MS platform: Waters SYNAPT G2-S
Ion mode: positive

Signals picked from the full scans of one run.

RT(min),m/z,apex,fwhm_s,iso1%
0.40,342.235,1.6e3,8,-
0.40,374.302,1.5e3,14,-
0.41,846.998,2.6e4,10,35
0.41,427.007,2.3e4,12,18
0.41,421.623,1.1e4,8,40
0.41,340.353,5.2e3,12,-
0.41,443.124,3.8e3,9,45
0.41,420.185,3.8e3,12,-
0.41,443.757,3.0e3,6,-
0.41,845.997,2.5e3,9,-
0.41,426.008,2.4e3,10,-
0.41,422.698,2.3e3,5,-
0.41,422.359,2.1e3,10,-
0.41,130.958,1.7e3,7,-
0.43,421.604,1.6e4,5,-
0.43,315.979,3.0e3,11,-
0.43,443.152,2.6e3,10,-
0.43,607.384,2.1e3,6,-
0.43,443.921,2.1e3,9,-
0.43,123.056,1.7e3,11,-
0.43,371.714,1.3e3,7,-
0.45,421.032,2.0e4,7,-
0.45,663.449,8.9e3,16,50
0.45,685.430,6.8e3,10,49
0.45,507.082,2.5e3,6,-
0.45,445.234,2.2e3,21,-
0.45,327.223,1.3e3,8,-
0.45,393.159,1.2e3,16,-
0.47,365.142,2.1e3,10,-
0.47,509.451,1.5e3,13,-
0.47,389.026,1.4e3,15,-
0.47,237.220,1.4e3,26,-
0.48,701.404,3.7e3,12,42
0.48,456.313,1.8e3,15,-
0.48,381.174,1.7e3,11,-
0.48,429.086,1.3e3,25,-
0.48,535.468,1.0e3,16,-
0.52,483.363,1.4e3,17,-
0.52,745.590,1.3e3,24,-
0.52,270.243,1.1e3,13,-
0.54,829.661,9.2e2,6,-
0.54,245.226,8.5e2,22,-
0.55,337.206,1.5e3,20,-
0.55,467.369,1.2e3,27,-
0.55,307.095,1.2e3,13,-
0.55,381.273,1.1e3,10,-
0.55,508.372,1.0e3,18,-
0.55,186.899,9.6e2,11,-
0.57,414.428,1.5e3,18,-
0.57,607.391,1.5e3,23,-
0.57,266.927,1.2e3,9,-
0.57,421.196,1.1e3,11,-
0.57,121.101,1.0e3,17,-
0.57,123.117,7.6e2,9,-
0.57,226.873,7.2e2,10,-
0.59,523.333,1.2e3,19,-
0.59,297.239,1.1e3,16,-
0.59,360.360,1.0e3,14,-
0.59,399.239,9.6e2,12,-
0.59,507.364,8.3e2,9,-
0.59,360.867,8.1e2,7,-
0.60,282.904,1.4e3,14,-
0.60,230.248,1.1e3,9,-
0.60,575.498,1.0e3,21,-
0.60,731.573,8.7e2,11,-
0.62,451.271,1.2e3,6,-
0.62,412.400,1.1e3,9,-
0.62,645.501,8.8e2,8,-
0.62,661.493,8.5e2,9,-
0.62,311.182,8.5e2,20,-
0.62,131.002,7.8e2,12,-
0.62,696.646,7.4e2,10,-
0.64,209.190,9.2e2,12,-
0.67,156.889,2.5e3,7,-
0.67,304.299,1.0e3,17,-
0.67,114.103,9.5e2,8,-
0.67,320.900,6.8e2,6,-
0.69,421.229,1.4e3,18,-
0.69,394.997,8.1e2,10,-
0.71,521.319,1.0e3,18,-
0.71,182.985,9.3e2,10,-
0.71,323.183,7.7e2,9,-
0.71,237.147,7.2e2,6,-
0.72,239.088,1.0e3,17,-
0.72,339.287,8.7e2,7,-
0.72,99.987,7.8e2,6,-
0.72,381.253,6.8e2,12,-
0.74,606.352,6.9e2,15,-
0.76,137.082,7.9e2,13,-
0.76,177.091,7.9e2,13,-
0.76,341.303,7.4e2,13,-
0.76,163.148,6.6e2,9,-
0.78,719.517,1.1e3,22,-
0.78,81.070,9.3e2,10,-
0.78,178.131,9.1e2,8,-
0.79,661.461,1.1e3,14,-
0.79,251.181,1.1e3,9,-
0.79,98.976,8.7e2,7,-
0.79,610.179,7.3e2,7,-
0.79,211.096,6.1e2,7,-
0.83,717.558,1.1e3,25,-
0.83,376.177,9.0e2,9,-
0.83,62.982,7.4e2,10,-
0.83,88.014,7.2e2,11,-
0.85,349.182,8.7e2,18,-
0.86,647.458,7.0e2,12,-
0.88,146.998,9.6e2,22,-
0.88,523.334,9.6e2,7,-
0.88,177.163,7.4e2,7,-
0.88,245.151,6.8e2,12,-
